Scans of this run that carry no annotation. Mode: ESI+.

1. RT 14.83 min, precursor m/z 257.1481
peak_list = [(257.1514, 100), (255.1348, 42), (239.1458, 1), (197.0714, 1), (217.0009, 1), (121.1017, 1), (175.8905, 1), (171.0853, 1)]

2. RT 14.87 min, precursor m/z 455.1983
peak_list = [(291.1552, 100), (455.1994, 92), (292.1585, 28), (293.1661, 7), (338.6715, 7), (219.1345, 6), (125.1318, 5), (120.9876, 5), (59.0654, 5), (290.9942, 5), (453.2631, 5), (242.0089, 5), (265.8662, 5), (444.9055, 5)]

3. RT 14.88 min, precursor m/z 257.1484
peak_list = [(257.1506, 100), (255.1342, 12), (155.8983, 1), (185.1366, 1), (230.2408, 1), (214.0580, 1), (217.2116, 1), (150.0276, 1), (157.0860, 1), (107.8733, 1), (243.8111, 1), (128.9091, 1), (125.1473, 1), (127.0336, 1)]

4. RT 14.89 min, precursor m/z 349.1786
peak_list = [(349.1818, 100), (347.2240, 12), (309.1200, 10), (347.1890, 9), (315.9425, 8), (255.0449, 6), (248.0936, 6), (308.1025, 6), (236.0300, 6), (252.0468, 6), (261.9633, 5), (308.2597, 5), (212.9442, 5), (215.9667, 5)]

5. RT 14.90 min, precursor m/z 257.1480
peak_list = [(257.1496, 100), (255.1339, 22), (101.1252, 2), (183.9764, 2), (202.1067, 2), (196.1074, 2), (209.9687, 2), (134.9901, 2), (151.1510, 2), (76.9363, 1), (151.1950, 1), (186.9253, 1), (161.1202, 1), (195.9028, 1)]

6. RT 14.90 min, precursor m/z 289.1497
peak_list = [(289.1518, 100), (287.1626, 19), (233.1503, 15), (250.9733, 9), (131.0807, 8), (263.1563, 7), (47.0255, 7), (127.8783, 6), (149.8568, 6), (254.7809, 6), (120.9064, 6), (128.9496, 6), (262.8755, 6), (215.1308, 6)]

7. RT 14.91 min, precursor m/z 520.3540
peak_list = [(520.3577, 100), (236.1470, 65), (289.1521, 54), (433.2931, 39), (518.3225, 30), (287.1575, 27), (313.2715, 15), (237.1481, 13), (434.2930, 12), (174.1485, 12), (459.2513, 10), (288.1617, 10), (233.0884, 9), (349.8304, 8)]

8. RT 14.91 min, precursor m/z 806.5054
peak_list = [(806.5115, 100), (500.3174, 4), (593.1918, 4), (215.1103, 4), (529.4537, 4), (802.3825, 4), (159.1204, 4), (323.2453, 4), (330.8416, 4), (692.2079, 3), (184.0709, 3), (264.0644, 3), (320.2445, 3), (655.3086, 3)]

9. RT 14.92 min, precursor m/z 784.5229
peak_list = [(784.5281, 100), (227.1724, 30), (184.0761, 26), (253.1881, 22), (298.2122, 21), (411.2896, 19), (513.3396, 18), (782.5639, 16), (400.2554, 15), (332.1942, 14), (199.1803, 13), (261.1556, 13), (295.2363, 13), (185.1280, 12)]

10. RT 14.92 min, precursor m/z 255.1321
peak_list = [(255.1339, 100), (130.0709, 7), (195.1392, 7), (105.0699, 7), (111.8682, 6), (207.0143, 6), (62.9356, 6), (137.1307, 6), (165.8331, 6), (190.8755, 6), (253.2114, 6), (167.8331, 6), (210.8782, 6), (226.0349, 6)]

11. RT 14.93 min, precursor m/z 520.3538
peak_list = [(520.3569, 100), (518.3196, 29), (289.1531, 26), (433.2910, 19), (459.2440, 14), (236.1477, 13), (434.2954, 12), (337.0710, 12), (184.0667, 9), (417.2911, 8), (261.1327, 6), (313.2728, 5), (461.2633, 5), (504.3636, 5)]

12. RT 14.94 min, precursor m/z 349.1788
peak_list = [(349.1822, 100), (347.2592, 13), (321.8887, 12), (336.7507, 11), (277.2198, 9), (315.2987, 8), (228.2006, 8), (259.1712, 8), (147.0414, 8), (238.0431, 7), (324.0993, 7), (312.0486, 7), (173.1304, 7), (289.1571, 7)]

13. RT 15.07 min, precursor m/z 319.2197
peak_list = [(319.2241, 100), (301.2115, 21), (302.2112, 5), (258.1613, 4), (317.2058, 3), (187.1160, 2), (271.9956, 2), (297.7999, 2), (293.3296, 2), (272.8169, 2), (275.8134, 2), (273.1424, 2), (229.1427, 2), (192.1095, 2)]

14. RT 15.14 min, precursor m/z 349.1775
peak_list = [(349.1815, 100), (347.2190, 22), (325.0281, 4), (109.0277, 4), (233.1093, 3), (174.1102, 3), (207.0173, 3), (313.2241, 3), (242.0396, 3), (335.2769, 3), (212.0765, 3), (298.1606, 3), (347.1725, 3), (307.2121, 3)]

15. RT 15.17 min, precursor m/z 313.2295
peak_list = [(313.2328, 100), (255.1317, 26), (257.1534, 8), (273.1378, 6), (131.1719, 6), (184.1223, 6), (169.1198, 5), (222.9633, 5), (240.8767, 5), (252.9417, 5), (228.9348, 5), (273.8863, 5), (209.1821, 5), (151.0390, 4)]

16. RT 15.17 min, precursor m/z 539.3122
peak_list = [(539.3145, 100), (173.0762, 12), (306.2535, 10), (500.2999, 9), (379.2849, 8), (536.3920, 8), (159.1155, 8), (358.8448, 7), (121.0969, 7), (389.0232, 7), (521.1198, 7), (400.2377, 7), (173.0193, 7), (226.9366, 7)]

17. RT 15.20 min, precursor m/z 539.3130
peak_list = [(539.3188, 100), (537.3439, 14), (287.2386, 10), (492.8055, 8), (149.0931, 7), (381.1166, 7), (299.1828, 7), (289.1652, 7), (480.2934, 7), (236.9731, 6), (434.9453, 6), (129.0652, 6), (189.1593, 6), (226.9835, 6)]

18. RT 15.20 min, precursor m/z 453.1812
peak_list = [(289.1400, 100), (453.1861, 47), (290.1446, 29), (451.1472, 18), (119.0883, 11), (277.1907, 10), (95.0856, 9), (316.9697, 9), (259.2102, 8), (338.3971, 7), (393.2532, 7), (264.0845, 7), (233.8917, 6), (245.2337, 6)]

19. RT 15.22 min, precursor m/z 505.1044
peak_list = [(173.0194, 100), (269.2082, 68), (174.0247, 26), (151.0359, 18), (270.2085, 17), (205.0502, 16), (355.0821, 16), (191.0323, 14), (339.2803, 13), (170.0509, 13), (323.0510, 10), (119.9176, 10), (194.8455, 9), (328.1876, 9)]

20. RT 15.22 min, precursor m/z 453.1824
peak_list = [(289.1396, 100), (453.1861, 65), (290.1379, 48), (439.3103, 14), (202.9205, 12), (187.0445, 10), (231.1425, 9), (275.2048, 9), (168.1409, 9), (247.1518, 9), (50.9250, 9), (215.1376, 8), (420.0741, 8), (159.1011, 8)]

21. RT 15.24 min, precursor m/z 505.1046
peak_list = [(173.0194, 100), (269.2057, 50), (270.2137, 20), (174.0271, 16), (151.0392, 14), (323.0494, 13), (206.0394, 8), (255.1418, 7), (425.3437, 7), (480.2432, 7), (76.0053, 7), (271.1138, 7), (217.1004, 7), (217.1767, 7)]

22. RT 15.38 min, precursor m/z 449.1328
peak_list = [(449.1369, 100), (431.1306, 22), (447.2776, 14), (421.1356, 14), (323.2231, 14), (247.0139, 11), (398.1115, 10), (430.3133, 10), (224.0948, 10), (238.0685, 10), (253.0989, 10), (255.0856, 10), (428.7293, 10), (423.9006, 10)]

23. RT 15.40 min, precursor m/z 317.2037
peak_list = [(315.1556, 100), (287.0290, 13), (189.0150, 12), (171.0023, 9), (178.2211, 9), (202.9032, 8), (214.2274, 8), (257.1417, 8), (314.6638, 8), (238.8214, 8), (315.2160, 7), (228.2163, 7), (315.6602, 7), (205.0152, 7)]

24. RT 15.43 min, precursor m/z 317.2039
peak_list = [(317.2086, 100), (315.1555, 22), (256.1349, 3), (171.0060, 3), (257.1509, 2), (256.1716, 2), (212.2073, 2), (148.8841, 2), (296.3253, 2), (214.0029, 2), (261.9121, 2), (159.1208, 2), (175.9854, 2), (276.0518, 2)]

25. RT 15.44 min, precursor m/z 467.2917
peak_list = [(467.2982, 100), (449.1410, 31), (401.1587, 14), (450.1386, 14), (332.1943, 11), (158.0305, 11), (204.1467, 9), (217.1960, 9), (235.1749, 9), (446.7674, 9), (130.1029, 9), (159.0979, 9), (197.0629, 9), (451.1280, 9)]

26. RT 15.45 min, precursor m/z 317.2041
peak_list = [(317.2077, 100), (315.1516, 32), (171.0080, 10), (131.0947, 7), (306.7140, 7), (257.1518, 6), (117.0726, 6), (160.8529, 6), (286.0787, 6), (314.9143, 6), (172.9857, 6), (76.0660, 5), (254.2798, 5), (274.1405, 5)]

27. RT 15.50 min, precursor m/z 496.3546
peak_list = [(496.3600, 100), (409.2907, 47), (410.2929, 14), (331.2872, 5), (493.2933, 5), (393.2871, 5), (353.3009, 4), (291.1025, 4), (147.0656, 4), (351.1572, 3), (353.1853, 3), (161.1278, 3), (172.8387, 3), (441.3394, 3)]

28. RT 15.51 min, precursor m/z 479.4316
peak_list = [(479.4377, 100), (461.4270, 65), (476.3817, 38), (321.3252, 25), (238.1554, 24), (477.3970, 15), (462.4284, 13), (236.1469, 12), (323.3187, 11), (388.2793, 10), (421.3522, 10), (233.0701, 9), (441.3000, 9), (459.3848, 9)]

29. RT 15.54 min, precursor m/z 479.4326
peak_list = [(479.4395, 100), (476.3832, 52), (461.4247, 50), (462.4348, 31), (321.3252, 28), (421.3579, 25), (237.1522, 21), (236.1431, 20), (476.3323, 17), (477.3797, 16), (238.1486, 16), (463.4302, 16), (477.2861, 14), (475.3724, 13)]

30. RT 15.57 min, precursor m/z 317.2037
peak_list = [(317.2074, 100), (257.1514, 11), (315.1518, 11), (273.1425, 7), (141.0720, 7), (296.1502, 7), (296.2016, 6), (258.1566, 6), (299.1552, 6), (253.1413, 6), (171.0094, 6), (315.0940, 6), (211.0634, 6), (255.1389, 6)]

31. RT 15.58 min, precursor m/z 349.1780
peak_list = [(349.1818, 100), (165.0509, 33), (137.0632, 9), (324.1461, 9), (197.1156, 7), (213.9736, 6), (125.9233, 6), (203.1750, 6), (224.8039, 6), (55.9712, 5), (305.1539, 5), (306.1596, 5), (327.2316, 5), (346.2402, 5)]

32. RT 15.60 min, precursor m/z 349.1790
peak_list = [(165.0544, 100), (166.0513, 47), (95.0529, 40), (161.0901, 39), (347.2449, 38), (150.0302, 34), (270.9105, 34), (324.1465, 33), (97.9897, 32), (262.2246, 32), (210.8294, 31), (291.7281, 31), (191.9111, 30), (107.9912, 30)]

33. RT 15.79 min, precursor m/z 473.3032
peak_list = [(473.3080, 100), (236.1470, 64), (457.2965, 12), (173.0796, 11), (203.1835, 10), (437.3344, 9), (456.3658, 9), (205.1842, 9), (145.0978, 8), (302.8633, 8), (349.2501, 7), (162.1124, 7), (471.3348, 7), (321.2534, 6)]

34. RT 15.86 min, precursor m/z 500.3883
peak_list = [(500.3918, 100), (236.1482, 68), (144.0990, 15), (237.1498, 15), (420.1377, 11), (119.0838, 9), (233.0884, 9), (121.1035, 9), (195.0782, 9), (287.1598, 9), (483.3182, 9), (131.0625, 9), (164.1356, 9), (326.2530, 9)]

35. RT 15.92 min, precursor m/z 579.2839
peak_list = [(301.1401, 100), (302.1414, 15), (299.3105, 7), (252.2686, 7), (130.8920, 6), (211.0725, 6), (263.1250, 6), (301.9297, 5), (231.0031, 5), (446.6922, 5), (245.0782, 5), (132.0514, 5), (249.2430, 5), (448.0225, 5)]

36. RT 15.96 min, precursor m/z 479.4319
peak_list = [(479.4382, 100), (461.4256, 45), (125.1130, 15), (462.4326, 15), (321.3196, 12), (421.3548, 11), (471.3442, 8), (422.3531, 8), (308.2244, 7), (76.0623, 7), (281.1540, 7), (133.9860, 6), (463.4408, 6), (477.4071, 6)]

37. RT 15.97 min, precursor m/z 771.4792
peak_list = [(771.4848, 100), (301.1421, 14), (347.2812, 10), (493.3185, 10), (400.4087, 9), (360.9325, 9), (172.1407, 9), (297.2023, 9), (385.2845, 9), (139.0367, 8), (244.9651, 8), (648.5647, 8), (271.1491, 8), (431.9151, 8)]

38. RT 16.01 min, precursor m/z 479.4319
peak_list = [(479.4389, 100), (461.4257, 25), (462.4247, 20), (421.3589, 19), (463.4410, 14), (373.3528, 9), (321.3203, 9), (125.1076, 8), (477.4198, 7), (422.3571, 6), (138.8447, 6), (129.9872, 6), (74.9212, 5), (158.9652, 5)]

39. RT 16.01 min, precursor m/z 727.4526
peak_list = [(686.4449, 100), (155.1018, 95), (274.3383, 86), (301.1401, 86), (288.9270, 85), (125.0139, 80), (491.8163, 80), (265.9573, 79), (449.2995, 77), (416.8729, 76), (391.2113, 73), (444.2805, 73), (149.0980, 71), (211.1331, 71)]

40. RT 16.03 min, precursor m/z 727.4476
peak_list = [(686.4494, 100), (302.1547, 93), (685.4197, 82), (111.0407, 67), (725.3823, 65), (469.1707, 64), (642.3728, 64), (171.1166, 62), (403.2869, 61), (444.0587, 61), (469.2311, 60), (386.7838, 58), (515.2496, 58), (648.0098, 58)]

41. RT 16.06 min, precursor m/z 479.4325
peak_list = [(479.4372, 100), (461.4295, 40), (337.2642, 15), (462.4281, 14), (463.4236, 13), (338.2800, 12), (421.3474, 11), (420.9221, 11), (146.1140, 10), (61.0008, 9), (477.4138, 9), (209.9115, 9), (322.3324, 9), (477.3614, 9)]

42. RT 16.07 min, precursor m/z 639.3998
peak_list = [(639.4052, 100), (213.1275, 10), (262.9440, 10), (315.0061, 10), (410.3358, 9), (595.1825, 9), (347.2519, 9), (397.1865, 9), (169.0269, 9), (317.1541, 9), (497.2870, 9), (328.9265, 8), (628.3350, 8), (427.2218, 8)]

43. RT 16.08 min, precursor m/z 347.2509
peak_list = [(345.2332, 100), (111.1202, 37), (208.7738, 37), (114.9843, 36), (226.0531, 36), (289.7460, 34), (298.8693, 33), (337.8661, 33), (281.7187, 33), (345.1709, 33), (189.0405, 32), (304.1160, 32), (279.7242, 31), (139.1144, 30)]

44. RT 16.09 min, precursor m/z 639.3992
peak_list = [(639.4048, 100), (637.2664, 14), (210.9911, 11), (321.1610, 9), (420.9175, 8), (535.5078, 8), (493.1054, 8), (277.1572, 8), (296.1987, 8), (496.7763, 8), (112.0474, 7), (215.0844, 7), (585.1923, 7), (637.2161, 7)]

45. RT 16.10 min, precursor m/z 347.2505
peak_list = [(347.2547, 100), (326.0517, 4), (307.1516, 3), (269.2159, 2), (129.9870, 2), (293.8461, 2), (244.0069, 2), (331.9905, 2), (168.8947, 2), (175.2045, 2), (281.1509, 2), (285.6912, 2), (149.1245, 2), (266.8763, 2)]

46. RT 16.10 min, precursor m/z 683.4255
peak_list = [(683.4337, 100), (451.3177, 2), (463.2561, 2), (343.1399, 2), (496.9091, 2), (502.3456, 2), (505.1957, 2), (525.3495, 2), (551.2772, 2), (255.0417, 2), (355.2833, 2), (214.0784, 1), (583.2629, 1), (452.3203, 1)]

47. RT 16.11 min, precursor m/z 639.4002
peak_list = [(639.4059, 100), (419.2221, 8), (588.2196, 7), (553.2828, 7), (435.2601, 6), (420.2072, 5), (557.2141, 5), (221.8741, 5), (441.4483, 5), (403.1619, 5), (226.9517, 5), (245.0336, 5), (636.2064, 5), (256.2220, 4)]

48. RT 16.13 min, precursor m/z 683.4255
peak_list = [(683.4348, 100), (679.4724, 2), (597.3182, 2), (613.3630, 2), (217.0769, 2), (192.8580, 2), (221.9099, 1), (369.1472, 1), (662.4685, 1), (618.7277, 1), (568.8466, 1), (681.5752, 1), (636.6841, 1), (679.5533, 1)]

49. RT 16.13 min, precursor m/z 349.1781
peak_list = [(349.1823, 100), (347.2530, 42), (331.2588, 5), (94.8995, 4), (256.9924, 4), (299.0209, 4), (303.0682, 4), (325.1060, 4), (258.0930, 3), (328.0533, 3), (303.2311, 3), (167.0119, 3), (275.1068, 3), (307.0102, 3)]

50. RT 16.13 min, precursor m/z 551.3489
peak_list = [(551.3515, 100), (287.1366, 13), (466.2440, 10), (147.1117, 9), (548.3745, 8), (209.1709, 8), (509.9989, 8), (549.3411, 8), (510.4305, 8), (266.8993, 8), (409.3806, 8), (104.1032, 7), (273.0803, 7), (339.2213, 7)]

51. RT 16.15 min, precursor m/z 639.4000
peak_list = [(639.4079, 100), (553.2873, 3), (391.1956, 3), (437.8474, 2), (271.0778, 2), (527.3641, 2), (243.1189, 2), (172.1620, 2), (287.1434, 2), (137.0914, 2), (209.1225, 2), (278.1989, 2), (366.1553, 2), (428.9142, 2)]

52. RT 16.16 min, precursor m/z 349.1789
peak_list = [(349.1822, 100), (347.2521, 12), (219.2377, 8), (275.2192, 6), (178.9764, 6), (307.2685, 6), (346.3481, 6), (287.7643, 5), (294.3073, 5), (304.9597, 5), (192.0960, 5), (236.0090, 5), (260.0890, 5), (136.0656, 5)]

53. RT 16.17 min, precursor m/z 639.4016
peak_list = [(639.4085, 100), (553.2926, 1), (119.0883, 1), (156.0924, 1), (184.1091, 1), (407.2555, 1), (635.4294, 1), (630.3472, 1), (515.5381, 1), (209.1077, 1), (347.1722, 1), (545.3405, 1), (624.2505, 1), (637.8299, 1)]

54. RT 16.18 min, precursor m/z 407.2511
peak_list = [(407.2528, 100), (237.8379, 10), (197.1286, 9), (315.1545, 9), (163.1480, 9), (381.9058, 9), (109.0529, 8), (122.0408, 8), (276.1544, 8), (345.2600, 8), (121.0947, 8), (66.9174, 8), (348.1098, 8), (234.1383, 8)]

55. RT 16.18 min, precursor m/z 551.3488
peak_list = [(551.3542, 100), (549.3455, 11), (172.1202, 10), (160.9816, 9), (387.0887, 9), (199.0891, 9), (549.4103, 9), (84.0727, 9), (135.0032, 9), (171.0539, 8), (466.9740, 8), (288.1561, 8), (519.4048, 8), (339.1188, 8)]

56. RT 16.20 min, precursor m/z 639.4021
peak_list = [(639.4072, 100), (391.1792, 3), (408.2433, 3), (553.3006, 3), (407.2564, 3), (280.7573, 3), (184.8875, 3), (213.1126, 2), (276.1176, 2), (513.2794, 2), (545.8557, 2), (107.8712, 2), (451.3304, 2), (548.1413, 2)]

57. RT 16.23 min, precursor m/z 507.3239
peak_list = [(507.3250, 100), (469.3263, 19), (504.3019, 14), (142.0617, 12), (471.1324, 12), (505.2576, 12), (233.1458, 12), (366.0248, 11), (128.0426, 10), (338.2765, 10), (232.0955, 10), (420.7698, 10), (259.1133, 9), (267.1393, 9)]

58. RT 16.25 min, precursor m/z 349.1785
peak_list = [(349.1818, 100), (347.2495, 40), (245.1396, 6), (286.0712, 6), (202.2029, 6), (263.3049, 6), (303.0538, 6), (147.0800, 5), (279.2298, 5), (316.2359, 5), (322.1458, 5), (277.1966, 5), (166.9859, 4), (71.9601, 4)]

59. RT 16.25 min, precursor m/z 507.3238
peak_list = [(507.3240, 100), (381.1895, 16), (505.2517, 15), (467.3170, 13), (327.2205, 11), (375.1862, 10), (243.1159, 9), (291.2823, 9), (173.0009, 9), (183.0974, 9), (459.7666, 9), (135.0225, 9), (186.0827, 9), (338.2864, 9)]

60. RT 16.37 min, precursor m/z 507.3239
peak_list = [(507.3302, 100), (421.2055, 3), (422.2376, 3), (243.1247, 3), (215.0838, 2), (195.0026, 2), (337.2746, 2), (381.1831, 2), (127.0384, 2), (395.3525, 2), (465.0757, 2), (408.2426, 2), (56.9630, 2), (154.0850, 2)]

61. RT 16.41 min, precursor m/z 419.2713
peak_list = [(419.2757, 100), (293.1344, 2), (171.0631, 2), (127.1526, 2), (413.6563, 2), (216.9215, 2), (358.7698, 2), (417.2645, 2), (360.6989, 2), (196.9426, 2), (172.1959, 2), (57.0726, 2), (176.1359, 2), (141.1171, 2)]

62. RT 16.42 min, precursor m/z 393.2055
peak_list = [(393.2080, 100), (187.1489, 11), (61.0132, 10), (189.1637, 10), (155.0844, 10), (265.1852, 10), (247.1573, 9), (345.0897, 9), (111.8663, 9), (268.1624, 9), (176.8630, 8), (182.1267, 8), (341.1264, 8), (367.1422, 8)]

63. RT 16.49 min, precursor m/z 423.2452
peak_list = [(423.2484, 100), (391.2225, 37), (406.2423, 15), (420.2810, 13), (392.2343, 11), (135.1162, 8), (407.2638, 8), (269.1342, 8), (251.0841, 7), (421.2228, 7), (405.2566, 7), (366.2207, 6), (390.2073, 6), (249.1985, 6)]

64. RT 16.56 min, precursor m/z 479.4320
peak_list = [(479.4366, 100), (461.4254, 22), (462.4249, 19), (463.4280, 8), (311.2574, 7), (421.3562, 7), (225.1373, 7), (422.3689, 7), (477.4171, 5), (321.3210, 5), (433.2822, 5), (464.2682, 5), (222.1501, 4), (423.3689, 4)]

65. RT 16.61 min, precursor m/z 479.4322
peak_list = [(479.4373, 100), (461.4281, 38), (462.4280, 27), (421.3613, 21), (225.1398, 19), (125.1055, 12), (477.3053, 10), (311.2534, 9), (138.0577, 8), (187.1419, 8), (279.2720, 8), (297.0862, 7), (439.2517, 7), (255.1404, 7)]

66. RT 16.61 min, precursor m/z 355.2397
peak_list = [(355.2421, 100), (165.1087, 14), (180.0953, 10), (181.0940, 9), (138.1794, 8), (194.1110, 8), (139.0229, 8), (173.1347, 8), (275.2487, 8), (122.0583, 8), (215.1866, 7), (177.1516, 7), (140.8783, 7), (225.9544, 7)]

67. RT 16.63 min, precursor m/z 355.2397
peak_list = [(355.2446, 100), (194.1113, 13), (195.1214, 10), (261.2223, 10), (228.9565, 9), (324.6773, 8), (98.0982, 7), (149.1272, 7), (353.1539, 7), (312.8410, 6), (233.2287, 6), (196.1085, 6), (303.0338, 6), (353.2722, 6)]

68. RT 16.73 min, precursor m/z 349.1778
peak_list = [(349.1819, 100), (347.2517, 7), (112.9890, 5), (294.2013, 4), (218.0692, 4), (347.2235, 4), (341.7332, 4), (108.9697, 4), (207.0949, 4), (195.0988, 4), (311.0022, 4), (261.2200, 4), (304.2717, 3), (106.9410, 3)]

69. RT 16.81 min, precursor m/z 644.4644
peak_list = [(474.3823, 100), (236.1478, 89), (406.2408, 64), (388.2344, 51), (626.4541, 44), (217.1065, 39), (237.1449, 32), (456.3645, 26), (475.3808, 26), (484.3809, 24), (144.1015, 24), (215.0847, 22), (265.9672, 22), (343.2476, 22)]

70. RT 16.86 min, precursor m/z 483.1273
peak_list = [(480.4425, 100), (481.4426, 63), (462.4358, 36), (311.2572, 32), (481.2595, 20), (480.3472, 18), (481.1414, 18), (467.2668, 17), (463.4307, 17), (481.3542, 16), (422.3662, 15), (125.1074, 14), (125.0807, 13), (147.0080, 13)]

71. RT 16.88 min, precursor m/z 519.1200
peak_list = [(187.0361, 100), (173.0201, 41), (188.0412, 17), (355.0831, 12), (517.3643, 11), (337.0671, 11), (205.0465, 7), (338.0674, 7), (174.0227, 5), (165.0522, 5), (191.0286, 4), (460.3571, 3), (351.1431, 3), (138.1819, 3)]

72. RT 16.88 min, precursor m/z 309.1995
peak_list = [(309.2028, 100), (221.1532, 10), (307.1595, 9), (292.0072, 4), (181.1585, 3), (262.2055, 3), (280.3011, 3), (109.0654, 3), (299.8822, 3), (140.8691, 3), (250.9772, 3), (257.2274, 3), (122.0673, 3), (149.0203, 3)]

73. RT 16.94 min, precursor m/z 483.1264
peak_list = [(483.1327, 100), (481.2737, 29), (480.4453, 27), (462.4295, 19), (421.3366, 16), (479.4304, 12), (481.3256, 11), (481.4399, 11), (466.9783, 10), (441.3035, 10), (375.3220, 10), (439.3271, 9), (235.0284, 9), (461.4378, 9)]

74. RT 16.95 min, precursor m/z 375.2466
peak_list = [(375.2495, 100), (309.2041, 29), (287.0093, 16), (235.1434, 15), (249.1572, 13), (359.0634, 10), (219.8488, 9), (135.1319, 9), (111.0388, 8), (197.1332, 8), (357.0723, 8), (127.1081, 7), (147.1189, 7), (186.2194, 7)]

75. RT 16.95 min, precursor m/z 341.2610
peak_list = [(341.2653, 100), (321.9938, 8), (259.1212, 7), (339.2602, 7), (276.2081, 7), (187.8199, 7), (246.2266, 7), (219.0822, 6), (226.9916, 6), (198.8752, 6), (271.0785, 6), (298.1929, 6), (315.7669, 6), (327.2149, 5)]

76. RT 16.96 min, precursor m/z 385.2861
peak_list = [(385.2916, 100), (343.1339, 11), (362.3197, 8), (104.0726, 8), (168.0919, 7), (111.1143, 7), (94.1181, 7), (256.1374, 7), (383.2265, 7), (105.0684, 6), (267.1473, 6), (285.1006, 6), (147.1121, 6), (255.2081, 6)]

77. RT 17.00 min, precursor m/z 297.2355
peak_list = [(297.2387, 100), (255.1325, 15), (257.1511, 7), (165.0536, 6), (184.8900, 4), (283.1677, 4), (273.1419, 4), (252.8815, 3), (95.8654, 3), (151.9743, 3), (226.9423, 3), (260.2200, 3), (295.3045, 3), (151.1094, 3)]

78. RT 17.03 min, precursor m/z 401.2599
peak_list = [(401.2659, 100), (399.3114, 27), (301.1481, 7), (398.7503, 6), (394.8807, 6), (129.0561, 6), (141.1620, 6), (337.6869, 6), (220.8614, 6), (238.1509, 6), (273.0703, 6), (185.0148, 5), (329.2331, 5), (382.2089, 5)]

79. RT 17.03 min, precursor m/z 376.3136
peak_list = [(376.3164, 100), (287.2336, 42), (175.1471, 18), (105.0669, 15), (161.1002, 11), (337.1823, 10), (131.0831, 10), (361.2697, 10), (217.1619, 10), (245.2222, 10), (305.2372, 10), (357.2320, 10), (259.2068, 9), (270.1935, 9)]

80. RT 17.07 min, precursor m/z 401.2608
peak_list = [(401.2638, 100), (399.3061, 11), (140.0526, 5), (356.2632, 5), (301.1894, 5), (135.1221, 5), (340.2408, 5), (114.0280, 4), (184.8631, 4), (346.1514, 4), (374.4352, 4), (392.4321, 4), (399.1755, 4), (60.0392, 4)]

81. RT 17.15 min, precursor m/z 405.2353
peak_list = [(405.2402, 100), (390.3104, 12), (335.1625, 10), (313.1296, 8), (389.3185, 7), (173.1375, 6), (285.1742, 6), (386.3255, 6), (210.1394, 6), (400.8839, 6), (55.0607, 6), (130.0757, 6), (173.0799, 6), (243.1313, 6)]

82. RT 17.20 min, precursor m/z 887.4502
peak_list = [(887.4604, 100), (340.1088, 13), (402.3313, 11), (609.2731, 10), (503.0465, 10), (289.7155, 10), (444.3262, 10), (742.6819, 9), (806.3295, 9), (320.1453, 9), (507.2978, 9), (531.2513, 9), (737.7110, 9), (507.3849, 9)]

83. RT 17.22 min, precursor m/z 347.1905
peak_list = [(347.1946, 100), (329.2330, 10), (102.9084, 10), (246.0789, 9), (227.9934, 8), (327.2029, 8), (343.3760, 8), (248.1094, 8), (345.2411, 8), (101.8572, 7), (261.1522, 7), (195.0505, 7), (177.7826, 7), (189.0514, 7)]

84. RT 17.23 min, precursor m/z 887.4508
peak_list = [(887.4568, 100), (401.2622, 47), (505.2657, 17), (402.2784, 17), (441.2938, 14), (407.2435, 14), (162.0514, 13), (455.2290, 12), (884.4359, 12), (507.3771, 11), (491.2067, 11), (507.3107, 10), (636.5078, 10), (217.1002, 10)]

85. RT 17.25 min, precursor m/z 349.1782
peak_list = [(349.1826, 100), (347.1963, 21), (123.1143, 4), (309.2143, 4), (215.0608, 4), (287.9293, 4), (308.2841, 4), (310.7281, 4), (109.1008, 3), (142.1566, 3), (186.0312, 3), (164.0158, 3), (118.8341, 3), (121.0991, 3)]

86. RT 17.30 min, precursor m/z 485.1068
peak_list = [(485.1108, 100), (483.3139, 22), (482.2886, 16), (312.2531, 13), (482.8146, 12), (465.3152, 11), (466.2946, 10), (301.1586, 10), (474.7652, 10), (347.1931, 10), (402.2797, 9), (273.1538, 8), (441.3009, 8), (338.2688, 8)]

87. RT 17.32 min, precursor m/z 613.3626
peak_list = [(613.3704, 100), (201.0334, 9), (474.3745, 8), (325.0035, 7), (217.1591, 7), (335.2192, 7), (376.2287, 7), (199.1498, 6), (217.1004, 6), (301.0792, 6), (474.1323, 6), (555.3043, 6), (313.2719, 6), (611.3510, 6)]

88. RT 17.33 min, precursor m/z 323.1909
peak_list = [(323.1951, 100), (160.0838, 7), (321.1042, 7), (145.1053, 7), (321.1357, 7), (189.0543, 7), (294.3073, 6), (157.0238, 6), (118.1519, 6), (154.9977, 6), (187.9231, 6), (275.8270, 6), (321.1765, 6), (250.1233, 5)]

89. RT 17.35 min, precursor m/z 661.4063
peak_list = [(661.4135, 100), (589.3499, 25), (548.3363, 15), (590.3613, 15), (476.2663, 12), (430.2640, 9), (543.3426, 9), (658.4693, 9), (492.2726, 9), (349.2151, 8), (383.1296, 7), (534.3108, 7), (299.7028, 7), (481.2053, 7)]

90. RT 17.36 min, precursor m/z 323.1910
peak_list = [(323.1946, 100), (321.1999, 9), (283.9679, 9), (285.2808, 8), (236.8930, 7), (74.0073, 7), (320.2126, 6), (321.2521, 6), (321.0002, 6), (178.0267, 6), (231.8956, 6), (277.2299, 6), (262.2177, 6), (321.3269, 5)]

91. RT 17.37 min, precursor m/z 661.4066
peak_list = [(661.4120, 100), (589.3542, 23), (476.2765, 20), (590.3559, 9), (477.2695, 7), (462.2521, 6), (335.1917, 6), (548.3370, 5), (435.2451, 5), (534.3081, 4), (173.0802, 4), (150.0479, 4), (377.1989, 4), (659.4449, 4)]

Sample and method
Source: Peltigera hymenina (lichen)
Acquired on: maXis
Run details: material: lichen surface scrape; method: UHPLC C18, Maxis Q-TOF, positive ESI; extract: 50:50 acetonitrile/water
Study: Peltigera sp Lichen Average Surface Scrape
